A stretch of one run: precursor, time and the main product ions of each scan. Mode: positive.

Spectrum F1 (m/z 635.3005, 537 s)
s (>50%): 203.0703. m (15-50%): 175.0383 245.0814 391.2251. w (<15%): 121.0269 161.1317 163.1470 187.0386 189.0541 203.1831 204.0753 215.0694 227.0681 229.0881 241.0879 243.1006 255.1013 267.0988 392.2393 632.2496 633.2446 635.3011.

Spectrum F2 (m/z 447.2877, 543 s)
s (>50%): 183.0410 203.1799. m (15-50%): 155.0104 189.0564 257.1546 445.2859 447.2899. w (<15%): 98.9831 147.1178 155.0891 161.1330 163.1471 177.1627 184.0469 203.0693 217.0759 243.1009 283.0788 343.2303 403.1760 404.1913 445.2330.

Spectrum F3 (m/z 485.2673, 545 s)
s (>50%): 485.2673. m (15-50%): 265.0837. w (<15%): 109.1000 121.0311 148.9957 161.1275 189.0520 203.0691 215.0341 229.0912 234.1214 259.0990 266.0956 277.1714 283.1349 309.1631 339.2883 440.6997 457.1826 482.2427 482.3668 483.2603.

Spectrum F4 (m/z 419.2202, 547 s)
s (>50%): 419.2204. w (<15%): 81.0301 105.0693 130.9843 133.1039 134.0556 153.0923 157.0882 161.1326 183.0443 189.0667 213.0553 227.0774 229.0866 256.0909 313.2082 351.1572 382.1032 395.2157 401.2363 417.2741 417.3087.

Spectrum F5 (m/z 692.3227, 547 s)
s (>50%): 288.0872. m (15-50%): 289.0910 450.2265. w (<15%): 163.1490 183.0459 203.0704 229.0854 243.1144 250.1630 268.0892 273.0628 286.0705 287.0804 290.0881 339.2843 369.1338 446.3011 451.2324 528.1693 529.1652 689.2876 692.3237.

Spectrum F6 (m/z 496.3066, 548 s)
s (>50%): 252.1753. m (15-50%): 196.1120 253.1797. w (<15%): 168.0798 169.1224 180.0823 181.0882 182.0925 183.1059 184.1121 197.1166 235.1325 237.1520 250.1601 251.1635 496.3083.

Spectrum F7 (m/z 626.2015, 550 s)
s (>50%): 626.2006. m (15-50%): 284.0554 313.1441 322.1040 324.0870 338.0999 339.1105 381.2072. w (<15%): 121.0274 242.0464 257.0792 271.0949 285.0566 298.0714 310.1088 325.0893 334.1122 335.1247 340.1146 382.2102 403.1897 557.2081.

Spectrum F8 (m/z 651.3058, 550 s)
s (>50%): 338.1003 340.1179 651.3065. m (15-50%): 265.0811 310.0731 310.1049 322.1060 324.1204 339.1084 341.1209 420.1391 605.2722 606.2813 648.2603. w (<15%): 200.1064 242.0428 268.1726 269.2086 282.1805 390.0916 405.1969 460.2156.

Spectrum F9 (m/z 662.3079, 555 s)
s (>50%): 662.3124. m (15-50%): 228.1376 335.1259 403.1898. w (<15%): 121.0297 187.1117 189.0551 203.0697 212.0101 229.1399 246.1459 280.1317 313.1411 334.1180 336.1290 338.1098 404.1913 405.1904 432.1074 500.1714 501.1710 595.4081.

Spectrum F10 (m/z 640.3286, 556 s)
s (>50%): 166.0501 203.0708 396.2549 640.3287. m (15-50%): 121.0280 150.0546 175.0395 397.2580. w (<15%): 81.0703 107.0853 121.1014 161.1327 163.1490 167.0529 187.0396 204.0736 234.1141 245.0818 328.1919 329.1972 398.2592.

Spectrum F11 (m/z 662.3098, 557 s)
s (>50%): 662.3097. m (15-50%): 228.1357 403.1912 500.1660. w (<15%): 121.0283 229.0867 251.0685 257.0829 267.0645 313.1457 334.1180 335.1274 345.2398 404.1945 416.1133 432.1135 501.1724 595.4053 596.3991 658.4326 659.2992 659.3928.

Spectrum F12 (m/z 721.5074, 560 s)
s (>50%): 721.5077. w (<15%): 121.1000 145.0493 147.1153 161.1361 173.0224 201.1603 203.0717 229.0835 243.1010 250.1542 281.1780 313.1455 317.0690 335.1319 335.2607 340.1244 345.2405 403.1880 541.4034 542.3943 719.2984.

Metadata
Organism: Citrus sinensis
Acquired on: maXis 4G
Preparation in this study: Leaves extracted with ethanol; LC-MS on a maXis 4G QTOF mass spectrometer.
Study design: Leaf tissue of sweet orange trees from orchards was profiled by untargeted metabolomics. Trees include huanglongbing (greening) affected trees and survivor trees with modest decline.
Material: leaf
Extract: ethanol
Method: maXis 4G LC-MS
Dataset: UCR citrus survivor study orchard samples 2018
